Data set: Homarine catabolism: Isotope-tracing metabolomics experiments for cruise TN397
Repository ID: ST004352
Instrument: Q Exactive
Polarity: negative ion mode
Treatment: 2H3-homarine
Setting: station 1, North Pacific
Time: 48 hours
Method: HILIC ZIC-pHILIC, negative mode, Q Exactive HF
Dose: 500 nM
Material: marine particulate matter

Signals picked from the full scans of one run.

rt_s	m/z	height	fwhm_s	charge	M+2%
742	122.0349	2.5e5	19	-	-
742	157.0512	2.1e5	8	-	-
742	159.0668	1.9e5	8	-	-
742	65.9974	1.6e5	13	-	-
742	162.0665	1.5e5	8	-	-
742	175.0617	1.2e5	9	-	-
742	116.0243	1.2e5	13	-	-
742	210.0781	6.8e4	6	-	-
742	140.0456	6.7e4	13	-	-
742	138.0300	6.2e4	54	-	-
742	127.0502	5.8e4	27	-	-
742	84.0272	5.0e4	32	-	-
742	108.0386	4.9e4	40	-	-
742	191.0932	4.3e4	17	-	-
742	94.0035	4.3e4	8	-	-
742	99.0076	4.2e4	12	-	-
743	135.0554	8.8e4	49	-	-
743	165.0774	6.1e4	64	-	-
743	164.0821	5.4e4	28	-	-
743	120.0192	4.4e4	12	-	-
743	150.0300	4.2e4	13	-	-
743	158.0463	3.8e4	7	-	-
743	203.0932	3.6e4	14	-	-
745	76.0028	7.7e4	47	-	-
747	216.0889	5.8e4	40	-	-
748	429.1251	1.7e5	11	-	-
748	80.0106	5.2e4	30	-	-
748	192.9505	3.6e4	10	-	-
749	185.0825	4.3e4	7	-	-
750	94.9630	4.2e4	6	-	-
752	248.7659	3.5e4	9	-	-
753	117.9276	3.5e4	13	-	-
754	152.0457	8.5e4	10	-	-
754	104.0242	7.4e4	11	-	-
754	211.9117	4.6e4	9	-	-
754	93.0002	4.2e4	23	-	-
754	94.9306	3.8e4	19	-	-
754	165.0403	3.6e4	11	-	-
756	61.0430	5.9e4	24	-	-
756	112.0393	5.8e4	55	-	-
757	165.0185	1.6e5	16	-	-
757	68.0242	6.3e4	11	-	-
757	170.9962	4.1e4	4	-	-
759	142.0400	3.6e4	14	-	-
760	212.2358	4.2e4	12	-	-
760	112.9845	3.9e4	11	-	-
761	76.9868	2.2e5	7	-	-
761	129.0183	8.0e4	16	-	-
761	82.9598	6.6e4	38	-	-
761	104.0242	5.6e4	4	-	-
762	61.0270	1.0e5	27	-	-
762	283.6372	3.6e4	30	-	-
763	133.0509	2.3e5	30	-	-
763	66.0085	2.3e5	6	-	-
763	112.9982	1.5e5	57	-	-
763	108.0192	1.3e5	6	-	-
763	172.0621	1.1e5	5	-	-
763	210.0591	1.1e5	22	-	-
763	160.0619	7.3e4	19	-	-
763	94.0035	5.8e4	4	-	-
763	93.0195	5.6e4	10	-	-
763	61.0046	4.9e4	5	-	-
763	185.0826	4.3e4	8	-	-
763	228.0886	4.1e4	12	-	-
763	210.0782	3.6e4	18	-	-
764	171.0056	5.5e4	11	-	-
764	184.0622	4.2e4	14	-	-
765	147.0289	3.5e5	10	-	-
765	172.9761	7.6e4	120	-	-
765	141.0006	7.2e4	122	-	-
765	171.1383	5.7e4	30	-	-
765	110.0237	4.7e4	55	-	-
766	103.0389	5.8e4	84	-	-
766	113.0233	4.1e4	16	-	-
767	61.0095	4.3e4	9	-	-
767	147.0667	1.7e5	13	-	-
767	61.0359	1.2e5	35	-	-
767	140.0456	5.9e4	23	-	-
767	228.0696	4.7e4	62	-	-
767	169.0975	3.9e4	4	-	-
767	174.0666	3.8e4	13	-	-
767	124.0537	3.6e4	13	-	-
768	136.0506	3.1e5	21	-	-
768	122.0349	2.2e5	13	-	-
768	111.0189	1.2e5	19	-	-
768	72.0079	8.6e4	44	-	-
768	92.0324	5.2e4	44	-	-
768	108.0386	4.2e4	9	-	-
769	215.0738	1.2e5	44	-	-
769	146.0350	8.0e4	24	-	-
769	72.9919	7.9e4	26	-	-
769	61.0050	5.0e4	10	-	-
769	99.0076	4.8e4	19	-	-
770	256.9465	5.8e4	17	-	-
773	76.0028	1.3e5	5	-	-
773	100.9845	1.2e5	221	-	-
773	257.9391	7.1e4	32	-	-
773	184.0622	5.9e4	13	-	-
773	112.0141	5.1e4	92	-	-
774	61.0430	5.5e4	19	-	-
775	161.0825	4.7e4	20	-	-
775	95.0602	3.8e4	14	-	-
776	323.0287	4.0e4	12	-	-
777	145.0134	1.7e5	10	-	-
777	80.0106	4.5e4	13	-	-
777	212.2357	4.1e4	4	-	-
778	165.0774	5.0e4	16	-	-
778	199.1699	4.9e4	12	-	-
778	201.0778	4.6e4	7	-	-
778	119.0603	4.2e4	7	-	-
778	116.0342	4.0e4	26	-	-
778	239.1063	3.9e4	10	-	-
779	61.0175	3.2e5	9	-	-
779	214.0800	9.2e4	18	-	-
779	211.9117	4.1e4	11	-	-
779	248.7659	4.0e4	4	-	-
779	341.1089	2.6e5	10	1	-
779	170.9962	3.6e4	7	-	-
780	122.0349	1.8e5	5	-	-
780	138.0186	8.5e4	44	-	-
780	115.0290	4.7e4	12	-	-
780	195.0293	3.9e4	6	-	-
781	61.0028	1.2e5	12	-	-
781	127.0502	6.4e4	16	-	-
781	104.0242	4.9e4	8	-	-
781	142.0401	4.5e4	10	-	-
781	191.0932	4.0e4	7	-	-
781	150.0300	3.8e4	14	-	-
781	164.0821	3.8e4	6	-	-
781	113.0232	3.7e4	7	-	-
782	190.0728	5.5e4	17	-	-
782	95.9749	4.9e4	25	-	-
782	94.9631	4.3e4	25	-	-
782	135.9699	4.3e4	23	-	-
782	144.9744	3.8e4	8	-	-
783	177.0398	3.2e5	11	-	-
783	159.0291	6.7e4	14	-	-
784	117.9276	3.8e4	21	-	-
784	88.0392	3.7e4	12	-	-
785	117.0181	1.2e5	26	-	-
786	91.0290	4.5e5	7	-	-
786	156.9423	4.6e4	50	-	-
787	226.8995	3.5e4	20	-	-
789	94.0034	4.3e4	10	-	-
790	140.9646	1.1e5	130	-	-
792	122.0348	1.4e5	10	-	-
792	133.9841	1.3e5	61	-	-
792	215.0094	5.3e4	12	-	-
793	61.0173	2.6e5	7	-	-
795	134.9596	1.2e5	64	-	-
795	190.0729	6.2e4	7	-	-
795	183.0671	4.3e4	12	-	-
795	128.0091	3.6e4	12	-	-
796	61.0359	1.1e5	14	-	-
797	181.0136	4.9e4	17	-	-
797	104.0242	3.7e4	26	-	-
798	191.0932	4.1e4	9	-	-
799	89.0232	1.7e5	28	-	-
799	113.0233	6.3e4	12	-	-
799	103.0389	5.6e4	73	-	-
800	131.0338	2.8e5	9	-	-
800	95.9749	3.5e4	6	-	-
801	121.0284	4.5e5	13	-	-
801	93.0002	4.5e4	70	-	-
801	161.0824	3.7e4	9	-	-
801	198.9557	3.5e4	10	-	-
803	82.0048	1.0e5	9	-	-
803	115.0026	9.5e4	21	-	-
803	139.0503	5.1e4	12	-	-
803	166.0614	4.6e4	6	-	-
804	214.0806	8.4e4	24	-	-
804	73.0157	3.7e4	7	-	-
805	132.9833	4.5e5	72	-	-
805	136.0506	2.3e5	9	-	-
805	76.0028	4.8e4	22	-	-
805	191.9751	6.1e4	17	-	-
805	126.0298	4.8e4	15	-	-
805	190.0727	4.4e4	6	-	-
805	95.0602	4.3e4	6	-	-
805	165.0774	4.3e4	6	-	-
806	61.0430	4.1e4	7	-	-
806	164.0457	3.7e4	6	-	-
807	256.9466	4.1e4	11	-	-
808	61.0050	4.8e4	9	-	-
809	103.0025	2.9e5	10	-	-
809	151.0392	4.7e4	22	-	-
813	180.9574	3.9e4	18	-	-
814	76.9902	2.9e5	97	-	-
814	257.9391	5.1e4	6	-	-
815	207.9528	3.6e4	10	-	-
815	248.7663	3.5e4	13	-	-
816	152.9853	3.5e4	6	-	-
817	132.9833	4.3e5	18	-	-
817	94.9631	4.5e4	42	-	-
819	99.0440	4.2e4	9	-	-
820	61.0271	8.9e4	38	-	-
820	61.9694	3.6e4	16	-	-
821	214.0805	8.8e4	5	-	-
821	117.0910	5.0e4	47	-	-
821	228.0695	4.3e4	20	-	-
822	76.9868	1.1e5	5	-	-
822	174.9402	3.5e4	18	-	-
823	135.0663	5.2e4	9	-	-
823	208.9495	4.3e4	19	-	-
823	211.9123	3.7e4	14	-	-
824	122.0348	1.7e5	10	-	-
824	116.0342	4.4e4	9	-	-
825	115.0137	3.6e4	15	-	-
826	135.0302	5.9e4	22	-	-
827	185.0825	5.3e4	25	-	-
827	193.0726	3.5e4	9	-	-
828	132.9833	4.1e5	6	-	-
829	161.0460	9.0e4	31	-	-
829	84.0191	8.6e4	21	-	-
829	152.0457	7.6e4	8	-	-
829	166.0614	5.9e4	44	-	-
829	174.0665	5.5e4	11	-	-
829	184.0623	5.2e4	32	-	-
829	151.0616	5.2e4	12	-	-
829	61.0430	4.7e4	7	-	-
829	84.0272	4.6e4	26	-	-
829	112.0392	4.3e4	18	-	-
829	142.0401	4.3e4	15	-	-
829	289.0334	4.1e4	13	-	-
829	201.0777	4.1e4	8	-	-
829	257.9392	4.0e4	8	-	-
829	200.0938	4.0e4	8	-	-
829	137.0458	3.7e4	21	-	-
829	222.9296	3.5e4	7	-	-
830	110.0236	4.5e4	20	-	-
830	144.0557	1.1e5	31	-	-
830	116.0243	1.1e5	6	-	-
830	196.0623	6.1e4	11	-	-
830	165.0773	5.9e4	21	-	-
830	99.0076	3.6e4	7	-	-
830	146.0543	3.6e4	7	-	-
831	122.0348	2.4e5	8	-	-
831	202.0729	6.5e4	28	-	-
833	93.0334	2.4e5	225	-	-
834	61.0271	8.7e4	17	-	-
834	61.0367	8.1e4	17	-	-
834	115.0502	4.5e4	15	-	-
835	61.0024	1.5e5	6	-	-
835	93.0195	3.7e4	21	-	-
836	136.0506	3.9e5	53	-	-
836	148.0507	3.4e5	55	-	-
836	66.0085	3.3e5	4	-	-
836	95.0239	3.3e5	32	-	-
836	122.0348	3.1e5	10	-	-
836	163.0617	2.8e5	55	-	-
836	150.0664	2.5e5	33	-	-
836	123.0553	2.5e5	50	-	-
836	121.0508	2.4e5	26	-	-
836	99.0188	2.0e5	82	-	-
836	190.9742	1.5e5	77	-	-
836	133.9841	1.4e5	58	-	-
836	125.0345	1.4e5	52	-	-
836	160.0508	9.9e4	12	-	-
836	108.0556	9.9e4	25	-	-
836	210.0591	9.6e4	19	-	-
836	68.0242	9.1e4	7	-	-
836	135.0553	7.8e4	20	-	-
836	164.0456	7.4e4	19	-	-
836	104.0242	7.0e4	17	-	-
836	179.0557	6.6e4	9	-	-
836	127.0502	6.6e4	23	-	-
836	98.0348	6.3e4	45	-	-
836	160.0619	6.3e4	26	-	-
836	210.0781	6.2e4	13	-	-
836	94.0035	5.8e4	27	-	-
836	94.0399	5.4e4	12	-	-
836	156.0558	5.4e4	11	-	-
836	150.0299	5.0e4	51	-	-
836	96.0192	4.8e4	12	-	-
836	183.0670	4.7e4	25	-	-
836	216.0889	4.3e4	48	-	-
836	162.0776	4.0e4	7	-	-
836	174.0778	3.9e4	21	-	-
837	61.0174	3.0e5	9	-	-
837	149.0459	1.0e5	33	-	-
837	164.0822	4.5e4	34	-	-
838	151.0504	3.6e4	10	-	-
838	95.9749	3.6e4	20	-	-
839	135.9699	4.1e4	13	-	-
840	75.9934	2.9e5	128	-	-
840	100.0028	6.2e4	16	-	-
841	82.9598	6.6e4	47	-	-
841	172.0066	4.0e4	6	-	-
841	201.0776	4.0e4	24	-	-
841	178.0615	3.7e4	19	-	-
842	190.0728	6.8e4	30	-	-
842	84.0272	4.1e4	7	-	-
843	256.9464	4.4e4	30	-	-
843	215.0093	4.3e4	9	-	-
844	148.9609	2.4e5	125	-	-
844	61.0368	8.0e4	23	-	-
844	110.0236	4.7e4	24	-	-
845	228.0696	5.7e4	13	-	-
848	174.9402	4.6e4	10	-	-
848	142.0400	3.6e4	14	-	-
849	112.0393	5.7e4	33	-	-
849	73.0157	5.2e4	31	-	-
849	172.0066	4.3e4	8	-	-
849	115.0502	3.8e4	12	-	-
849	191.0931	3.6e4	14	-	-
850	122.0348	2.4e5	14	-	-
850	156.9423	5.2e4	23	-	-
850	158.0463	4.2e4	41	-	-
850	144.9745	3.5e4	11	-	-
851	76.9901	3.4e5	52	-	-
851	190.0728	5.6e4	21	-	-
851	61.0430	5.3e4	17	-	-
852	61.0013	3.5e5	6	-	-
852	213.0734	9.1e4	17	-	-
852	215.0095	4.3e4	9	-	-
853	94.9559	4.2e4	8	-	-
854	207.9527	3.8e4	9	-	-
855	200.9859	8.8e4	10	-	-
855	256.9463	4.2e4	18	-	-
856	206.9519	1.0e5	70	-	-
856	259.0226	5.4e4	19	-	-
856	97.9719	4.2e4	16	-	-
856	185.0824	3.9e4	7	-	-
856	132.0192	3.5e4	6	-	-
858	214.0808	9.4e4	48	-	-
859	84.0272	6.1e4	6	-	-
859	223.0458	5.8e4	14	-	-
859	133.0590	5.5e4	18	-	-
859	158.0156	4.1e4	15	-	-
860	122.0348	2.0e5	7	-	-
861	192.9719	8.4e4	35	-	-
862	134.9809	1.7e5	111	-	-
863	199.1699	3.8e4	14	-	-
865	61.0274	8.1e4	7	-	-
866	174.0779	3.7e4	11	-	-
867	118.0400	2.7e5	9	-	-
867	171.0668	1.9e5	56	-	-
867	186.0778	1.4e5	10	-	-
867	189.0776	1.2e5	8	-	-
867	174.0665	5.1e4	12	-	-
868	61.0044	6.6e4	6	-	-
868	164.0457	5.2e4	15	-	-
868	116.0342	3.4e4	20	-	-
869	121.0508	2.7e5	26	-	-
869	134.0349	2.6e5	19	-	-
869	133.0509	2.3e5	14	-	-
869	66.0085	2.3e5	5	-	-
869	157.0511	2.1e5	15	-	-
869	138.0663	1.7e5	6	-	-
869	120.0192	6.9e4	18	-	-
869	161.0824	6.3e4	6	-	-
869	139.0504	6.1e4	7	-	-
869	119.0604	6.1e4	18	-	-
870	123.0553	2.3e5	7	-	-
870	175.0618	1.4e5	52	-	-
871	131.0354	3.3e5	7	-	-
871	90.0086	2.8e5	7	-	-
871	159.0667	2.2e5	14	-	-
871	143.1068	1.7e5	40	-	-
871	116.0243	1.4e5	7	-	-
871	184.0622	7.2e4	6	-	-
872	107.0433	2.7e5	16	-	-
873	118.9409	4.3e5	5	-	-
874	87.0440	3.3e5	227	-	-
874	86.0235	2.8e5	56	-	-
875	61.1154	4.2e5	30	-	-
875	226.0540	4.1e5	14	-	-
877	84.0079	4.1e5	24	-	-
877	97.0295	2.9e5	12	-	-
877	124.0506	2.5e5	16	-	-
878	122.0349	3.9e5	6	-	-
878	226.8950	3.8e5	15	-	-
878	198.9270	2.7e5	8	-	-
879	118.0400	4.2e5	12	-	-
880	195.0689	4.4e5	6	-	-
880	218.8934	4.0e5	23	-	-
881	407.8892	3.7e5	10	-	-
883	111.0552	3.7e5	6	-	-
885	88.0029	4.0e5	24	-	-
885	117.0182	3.9e5	24	-	-
887	93.0083	3.9e5	13	-	-
887	87.0440	3.4e5	165	-	-
888	232.8742	4.1e5	25	-	-
889	249.9766	3.8e5	37	-	-
889	101.0233	3.1e5	59	-	-
890	138.9367	4.4e5	15	-	-
890	101.0596	2.7e5	32	-	-
891	121.0397	2.7e5	6	-	-
891	159.0668	2.3e5	26	-	-
892	89.0232	2.5e5	8	-	-
892	217.8971	2.2e5	10	-	-
895	111.0552	3.5e5	11	-	-
895	110.0348	3.3e5	34	-	-
895	108.0192	3.1e5	21	-	-
895	110.0430	1.8e5	8	-	-
896	118.9409	3.8e5	17	-	-
896	107.0433	3.1e5	30	-	-
896	65.9973	2.4e5	7	-	-
898	76.0028	2.3e5	6	-	-
898	147.0667	2.0e5	23	-	-
